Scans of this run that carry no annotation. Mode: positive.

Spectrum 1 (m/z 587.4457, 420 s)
+++, >33% | 287.223 163.127 558.015
++, 8-33% | 173.111 165.105 255.198 319.215 288.224 587.446 191.122

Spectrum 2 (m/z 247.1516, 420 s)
+++, >33% | 124.061 148.064
++, 8-33% | 165.091 125.064 107.032 149.066
+, <8% | 83.030

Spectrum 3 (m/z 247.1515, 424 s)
+++, >33% | 124.061
++, 8-33% | 148.063 107.032
+, <8% | 125.064 165.093

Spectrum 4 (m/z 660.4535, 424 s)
+++, >33% | 370.243 406.221 408.219
++, 8-33% | 372.239 371.246 592.447 407.223 628.430 660.456 356.306

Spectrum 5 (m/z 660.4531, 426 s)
+++, >33% | 370.243 406.221 408.217
++, 8-33% | 372.239 371.246 592.447 407.223 628.427 660.456 409.222

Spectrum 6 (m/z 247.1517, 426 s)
+++, >33% | 124.061
++, 8-33% | 148.063 107.032 165.092
+, <8% | 125.064 83.029 189.092

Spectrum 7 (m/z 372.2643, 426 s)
+++, >33% | 372.263
++, 8-33% | 149.006 162.014
+, <8% | 147.998 176.033 190.050 150.010 274.149 204.063 285.998

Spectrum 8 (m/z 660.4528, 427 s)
+++, >33% | 370.243 406.220 408.218
++, 8-33% | 372.241 371.246 592.448 407.225 628.426 660.452 630.425

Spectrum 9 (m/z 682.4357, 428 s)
+++, >33% | 370.243 646.459
++, 8-33% | 371.246 372.240 647.459 648.460
+, <8% | 334.263 610.484 649.458 682.430

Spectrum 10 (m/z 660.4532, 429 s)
+++, >33% | 370.243 406.221 408.218
++, 8-33% | 372.240 371.246 592.449 407.224 628.426 660.454 593.451

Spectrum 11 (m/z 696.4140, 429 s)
+++, >33% | 404.206 440.183 442.181 406.202
++, 8-33% | 405.210 444.178 441.188 626.409 443.185 662.387

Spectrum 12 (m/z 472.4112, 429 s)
+++, >33% | 366.365 284.283
++, 8-33% | 367.368 285.286 472.408 107.021 112.085
+, <8% | 470.314 286.291

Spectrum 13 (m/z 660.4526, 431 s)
+++, >33% | 370.243 406.220 408.217
++, 8-33% | 372.241 371.247 592.448 407.222 628.425 356.309 630.425

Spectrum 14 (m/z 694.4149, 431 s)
+++, >33% | 404.204 440.183 442.181 406.203
++, 8-33% | 405.210 441.185 664.385 368.228 443.183 626.407

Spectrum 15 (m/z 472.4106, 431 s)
+++, >33% | 366.365 284.283
++, 8-33% | 285.285 367.369 107.021 112.086 469.310 472.413
+, <8% | 470.307 195.078

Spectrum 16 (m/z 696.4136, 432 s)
+++, >33% | 404.204 440.184 442.179 406.202
++, 8-33% | 441.187 405.209 444.176 662.386 443.181 407.203

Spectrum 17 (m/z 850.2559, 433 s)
+++, >33% | 355.061 359.019
++, 8-33% | 371.091 356.062 299.052 357.061 429.081 223.047 284.998 445.112

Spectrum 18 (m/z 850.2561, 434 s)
+++, >33% | 355.061
++, 8-33% | 371.094 299.050 356.062 359.020 429.082 357.059 284.997 223.047 372.093

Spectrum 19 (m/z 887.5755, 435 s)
+++, >33% | 591.259 609.269 592.261
++, 8-33% | 610.273 887.573 608.262 869.559 593.261 531.236 549.246

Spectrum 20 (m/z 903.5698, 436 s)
+++, >33% | 625.267 903.565
++, 8-33% | 565.243 538.258 626.267 537.246 885.558 886.559 607.258 901.584

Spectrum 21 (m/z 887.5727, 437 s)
+++, >33% | 591.260 609.271 592.262
++, 8-33% | 887.567 608.264 610.274 869.558 531.237 549.247 559.233

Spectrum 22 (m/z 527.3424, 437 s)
+++, >33% | 527.343
+, <8% | 456.255 283.250 270.227 415.224 190.882 488.251 455.246 489.244 457.262

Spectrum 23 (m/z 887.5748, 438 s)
+++, >33% | 591.261 609.270 592.263
++, 8-33% | 887.571 610.273 608.263 593.267 531.236 549.247 869.562

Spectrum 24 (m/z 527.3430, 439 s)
+++, >33% | 527.344
+, <8% | 415.213 456.250 455.242 525.441 488.245 159.093 416.214 190.884 233.099

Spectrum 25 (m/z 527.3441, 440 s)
+++, >33% | 527.342
+, <8% | 415.211 456.262 233.094 455.245 267.082 488.249 190.883 489.249 283.251

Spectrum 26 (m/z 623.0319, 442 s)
+++, >33% | 623.032 540.004 477.986
++, 8-33% | 558.016 475.989 393.964 455.984 413.971 415.966 541.008

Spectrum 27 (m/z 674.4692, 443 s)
+++, >33% | 370.243 406.222 408.217 372.242
++, 8-33% | 371.248 590.513 606.466 642.439 674.471 370.324

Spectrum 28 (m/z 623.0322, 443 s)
+++, >33% | 623.032 540.005 477.986
++, 8-33% | 558.015 393.963 475.990 455.983 413.970 415.967 541.008

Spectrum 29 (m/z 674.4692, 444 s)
+++, >33% | 370.243 406.221 408.218
++, 8-33% | 372.240 371.247 407.225 606.466 642.437 590.513 674.471

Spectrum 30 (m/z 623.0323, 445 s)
+++, >33% | 623.032 540.004 477.986
++, 8-33% | 558.016 393.963 475.989 455.983 413.971 415.967 331.944

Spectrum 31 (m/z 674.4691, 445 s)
+++, >33% | 370.243 406.222 408.219
++, 8-33% | 372.239 371.246 407.224 606.462 642.442 674.474 644.441

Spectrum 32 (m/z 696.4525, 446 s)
+++, >33% | 370.243 660.474
++, 8-33% | 372.239 661.477 371.248 662.472 334.264
+, <8% | 406.220 373.243 624.505

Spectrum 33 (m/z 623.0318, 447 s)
+++, >33% | 623.032 540.004 477.985
++, 8-33% | 558.015 475.990 393.964 455.983 413.969 415.967 331.944

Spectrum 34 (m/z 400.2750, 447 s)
+++, >33% | 400.275
+, <8% | 398.270 105.042 397.414

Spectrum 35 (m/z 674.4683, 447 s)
+++, >33% | 370.242 406.220 408.218
++, 8-33% | 372.240 371.247 407.226 606.467 642.438 674.469 644.439

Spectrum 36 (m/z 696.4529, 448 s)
+++, >33% | 370.243 660.472
++, 8-33% | 372.243 661.475 371.248 662.471 334.264
+, <8% | 663.471 624.497 373.247

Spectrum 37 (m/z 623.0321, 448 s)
+++, >33% | 623.032 540.005 477.986
++, 8-33% | 558.015 475.991 393.963 455.983 415.967 413.971 331.944

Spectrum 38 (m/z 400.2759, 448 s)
+++, >33% | 400.275
+, <8% | 397.411 398.279 193.063

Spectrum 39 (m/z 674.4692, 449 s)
+++, >33% | 370.243 406.222 408.217 372.241
++, 8-33% | 407.223 371.245 606.467 674.468 642.437 409.219

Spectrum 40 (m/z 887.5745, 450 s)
+++, >33% | 591.260 609.270 592.263
++, 8-33% | 887.574 610.274 608.263 531.240 559.233 593.267
+, <8% | 869.566

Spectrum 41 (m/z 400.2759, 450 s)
+++, >33% | 400.275
+, <8% | 398.270

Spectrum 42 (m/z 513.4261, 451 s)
+++, >33% | 513.424
++, 8-33% | 283.252
+, <8% | 511.209 181.065 256.246 193.064

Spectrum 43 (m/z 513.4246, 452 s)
+++, >33% | 513.424
++, 8-33% | 283.250
+, <8% | 256.250 511.417 336.796 510.331 511.256

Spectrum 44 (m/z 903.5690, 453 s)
+++, >33% | 625.265 903.570 626.270 538.256 565.244
++, 8-33% | 607.257 885.562 537.242 581.278 624.256

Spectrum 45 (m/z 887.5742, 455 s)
+++, >33% | 591.260 609.270 592.263
++, 8-33% | 887.572 610.273 608.264 531.237 549.248 559.233 593.266

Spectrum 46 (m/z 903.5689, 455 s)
+++, >33% | 625.265 903.568 626.267 538.253
++, 8-33% | 565.245 885.558 537.242 607.252 503.241 624.256

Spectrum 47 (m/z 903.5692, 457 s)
+++, >33% | 625.267 903.568 538.258 626.269
++, 8-33% | 885.558 565.244 886.567 581.275 537.251 566.246

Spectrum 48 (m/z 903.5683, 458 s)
+++, >33% | 625.265 903.569 626.271 538.257 565.244
++, 8-33% | 885.554 537.247 607.259 886.565 624.261

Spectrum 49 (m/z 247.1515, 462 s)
+++, >33% | 124.061
++, 8-33% | 148.063 165.092
+, <8% | 107.033

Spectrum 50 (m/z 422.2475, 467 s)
+++, >33% | 114.101
++, 8-33% | 422.248 184.112 237.092 115.102 166.101
+, <8% | 221.100 123.015 121.038 251.110

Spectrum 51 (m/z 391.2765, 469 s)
+++, >33% | 167.972
++, 8-33% | 391.271
+, <8% | 168.973 389.241 389.294 169.968 109.074 134.073

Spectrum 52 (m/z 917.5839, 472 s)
+++, >33% | 917.586 639.285 885.552 640.288 886.563 551.263 579.260
++, 8-33% | 607.250 580.264 552.274

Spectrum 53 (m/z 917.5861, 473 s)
+++, >33% | 917.583 639.281 885.559 579.258
++, 8-33% | 640.285 886.559 580.261 552.267 607.252 551.263

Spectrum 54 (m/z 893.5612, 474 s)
+++, >33% | 539.241 540.244
++, 8-33% | 893.561 615.254 611.277 616.257 610.271
+, <8% | 614.244 541.240 609.273

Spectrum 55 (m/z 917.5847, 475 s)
+++, >33% | 917.584 639.280 885.558 579.258 607.258 640.286
++, 8-33% | 886.560 580.262 565.244 552.274

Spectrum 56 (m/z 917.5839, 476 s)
+++, >33% | 917.586 639.282 579.261 885.562 640.285 886.561
++, 8-33% | 607.254 580.262 565.248 552.269

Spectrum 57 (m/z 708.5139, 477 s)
+++, >33% | 551.327 495.264 663.454 607.388 552.330 608.394
++, 8-33% | 664.461 496.268 439.200 553.336

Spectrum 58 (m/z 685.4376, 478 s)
+++, >33% | 685.436
+, <8% | 683.533

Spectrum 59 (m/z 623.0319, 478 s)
+++, >33% | 623.032 540.004 477.986
++, 8-33% | 558.017 475.991 393.965 455.982 415.966 331.944 541.007

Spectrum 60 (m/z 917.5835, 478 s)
+++, >33% | 917.581 639.283 579.262 607.254 885.556 640.285
++, 8-33% | 886.560 580.264 565.241 552.274

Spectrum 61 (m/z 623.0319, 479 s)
+++, >33% | 623.031 540.005 477.986
++, 8-33% | 558.014 393.962 455.984 475.989 413.971 415.965 331.945

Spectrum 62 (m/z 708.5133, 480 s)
+++, >33% | 495.264 551.326 607.392 663.457 496.266 552.332 608.394 664.455
++, 8-33% | 439.196 665.456

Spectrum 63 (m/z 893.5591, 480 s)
+++, >33% | 539.240 540.241
++, 8-33% | 893.560 615.256 541.246 616.259
+, <8% | 611.279 889.591 610.269 890.587

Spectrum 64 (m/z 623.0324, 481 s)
+++, >33% | 623.032 540.003
++, 8-33% | 477.985 558.015 475.988 393.962 455.982 331.944 541.007 415.966

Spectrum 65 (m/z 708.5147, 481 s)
+++, >33% | 607.391 495.263 551.326 663.456 608.391 552.329
++, 8-33% | 664.459 496.267 439.199 609.394

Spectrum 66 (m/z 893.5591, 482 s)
+++, >33% | 539.239 540.244
++, 8-33% | 615.257 893.562 541.247
+, <8% | 616.258 610.273 611.279 889.585

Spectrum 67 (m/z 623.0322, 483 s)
+++, >33% | 623.032 540.003
++, 8-33% | 477.984 558.015 393.964 475.991 455.985 413.971 415.965 541.007

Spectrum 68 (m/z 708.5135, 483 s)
+++, >33% | 551.327 495.263 607.389 663.454 608.394 552.330 496.267
++, 8-33% | 664.455 439.203 553.329

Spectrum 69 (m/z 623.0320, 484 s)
+++, >33% | 623.032 540.005
++, 8-33% | 477.985 558.015 393.963 455.983 475.991 415.965 413.971 541.006

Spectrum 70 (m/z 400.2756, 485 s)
+++, >33% | 400.276
+, <8% | 206.097 398.260 181.062

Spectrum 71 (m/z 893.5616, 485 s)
+++, >33% | 539.240 540.243
++, 8-33% | 893.558 615.255 616.260 541.249
+, <8% | 538.234 611.268 614.248 610.275

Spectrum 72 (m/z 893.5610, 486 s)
+++, >33% | 539.240 540.243
++, 8-33% | 893.557 615.256
+, <8% | 616.257 541.245 611.272 583.231 610.277 614.247

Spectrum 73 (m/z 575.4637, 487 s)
+++, >33% | 319.214
++, 8-33% | 320.217 535.272 575.457
+, <8% | 573.384 573.473 572.514 308.018 573.430 536.278

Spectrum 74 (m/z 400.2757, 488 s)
+++, >33% | 400.275
+, <8% | 398.257 206.099

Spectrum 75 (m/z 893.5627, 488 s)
+++, >33% | 539.239 540.242
++, 8-33% | 893.561 615.257 616.263
+, <8% | 541.248 614.247 610.271 583.233 611.274

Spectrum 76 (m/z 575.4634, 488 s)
+++, >33% | 319.213
++, 8-33% | 320.217 575.468
+, <8% | 535.266 573.495 310.015 573.300

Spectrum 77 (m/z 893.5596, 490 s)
+++, >33% | 539.240 540.243
++, 8-33% | 893.561 615.256
+, <8% | 616.264 541.251 583.228 617.266

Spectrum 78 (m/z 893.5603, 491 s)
+++, >33% | 539.239 540.244
++, 8-33% | 893.559 615.257 616.261
+, <8% | 541.242 583.234

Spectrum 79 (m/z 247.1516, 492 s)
+++, >33% | 124.061
++, 8-33% | 148.064 165.091 107.034
+, <8% | 125.064 83.028

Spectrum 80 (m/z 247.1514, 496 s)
+++, >33% | 124.061
++, 8-33% | 148.063 165.091
+, <8% | 107.032 149.067 125.062

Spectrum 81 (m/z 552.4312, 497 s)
+++, >33% | 550.625
++, 8-33% | 205.141 336.238 472.368 173.111 459.358 187.128 119.059 145.078 149.072

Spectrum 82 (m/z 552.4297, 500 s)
+++, >33% | 550.627
++, 8-33% | 205.141 472.366 119.059 336.231 145.076 187.130 175.126 121.073 135.093

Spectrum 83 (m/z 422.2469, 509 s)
+++, >33% | 167.971 114.099
++, 8-33% | 420.271 419.265
+, <8% | 277.130 237.094 166.099 221.099 378.288 168.980

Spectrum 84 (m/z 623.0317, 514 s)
+++, >33% | 540.004 623.032 477.986
++, 8-33% | 558.016 475.990 455.985 393.964 413.971 415.966 331.945

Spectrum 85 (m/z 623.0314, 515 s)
+++, >33% | 623.033 540.004 477.985 558.012
++, 8-33% | 393.964 455.983 475.989 415.966 331.946 413.972

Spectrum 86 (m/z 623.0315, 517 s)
+++, >33% | 540.004 623.031 477.983
++, 8-33% | 558.012 475.988 393.961 455.985 541.006 331.945 413.970

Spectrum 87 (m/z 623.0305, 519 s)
+++, >33% | 623.033 540.003 477.986
++, 8-33% | 558.016 475.991 393.964 455.981 541.007 413.968
+, <8% | 331.944

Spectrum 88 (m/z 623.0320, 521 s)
+++, >33% | 540.005 623.032 477.987
++, 8-33% | 558.015 393.965 475.992 455.983 415.965 331.944 541.007

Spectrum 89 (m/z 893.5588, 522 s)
+++, >33% | 539.238 893.559 615.259
++, 8-33% | 540.246 616.265
+, <8% | 541.248 617.270 583.224 593.233 614.251

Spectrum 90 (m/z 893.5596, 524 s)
+++, >33% | 539.240 893.560 540.244 615.257
++, 8-33% | 616.260 541.241
+, <8% | 583.231 538.233 617.263 614.245

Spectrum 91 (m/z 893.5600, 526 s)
+++, >33% | 539.238 893.562 615.257
++, 8-33% | 540.244 616.259 541.244
+, <8% | 614.249 584.242 583.222

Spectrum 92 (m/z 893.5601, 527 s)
+++, >33% | 539.240 893.564 615.257
++, 8-33% | 540.242 616.260
+, <8% | 541.239 583.235 617.258 571.263

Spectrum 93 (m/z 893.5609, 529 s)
+++, >33% | 539.240 893.560 540.246
++, 8-33% | 615.257 616.265
+, <8% | 541.240 617.251 542.225 614.258

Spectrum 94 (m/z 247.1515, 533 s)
+++, >33% | 124.060
++, 8-33% | 148.063 165.093
+, <8% | 107.031 189.094 149.068 125.062 83.029

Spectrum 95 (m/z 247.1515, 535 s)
+++, >33% | 124.061
++, 8-33% | 148.063 107.032
+, <8% | 125.065 165.095 189.094 149.062

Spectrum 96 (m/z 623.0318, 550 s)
+++, >33% | 540.005 623.031 477.986 558.014
++, 8-33% | 475.989 393.963 455.983 413.969 415.966 331.944

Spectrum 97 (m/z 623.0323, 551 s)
+++, >33% | 540.004 623.032 477.986
++, 8-33% | 558.015 455.982 393.965 475.991 413.970 415.965 541.009

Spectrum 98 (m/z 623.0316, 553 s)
+++, >33% | 623.031 540.004 477.986
++, 8-33% | 558.015 393.963 455.982 475.991 331.945 413.973 415.965

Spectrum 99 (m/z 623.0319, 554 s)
+++, >33% | 623.031 540.003 477.985
++, 8-33% | 558.015 475.989 393.963 455.982 413.970 415.966 331.944

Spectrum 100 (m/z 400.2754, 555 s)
+++, >33% | 400.276
++, 8-33% | 399.299

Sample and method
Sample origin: Lyngbya sp.
Acquired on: impact HD
Study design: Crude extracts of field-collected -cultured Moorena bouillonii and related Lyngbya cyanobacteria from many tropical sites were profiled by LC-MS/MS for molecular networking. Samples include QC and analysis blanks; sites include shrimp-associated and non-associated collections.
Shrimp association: shrimp
Latitude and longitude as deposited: 4.27 S, 152.34 E
Setting: Papua New Guinea
Extract: dichloromethane-methanol (2:1)
Material: cyanobacterial biomass
Data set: Moorena bouillonii extracts
Keywords: Cyanobacterium, Moorena bouillonii
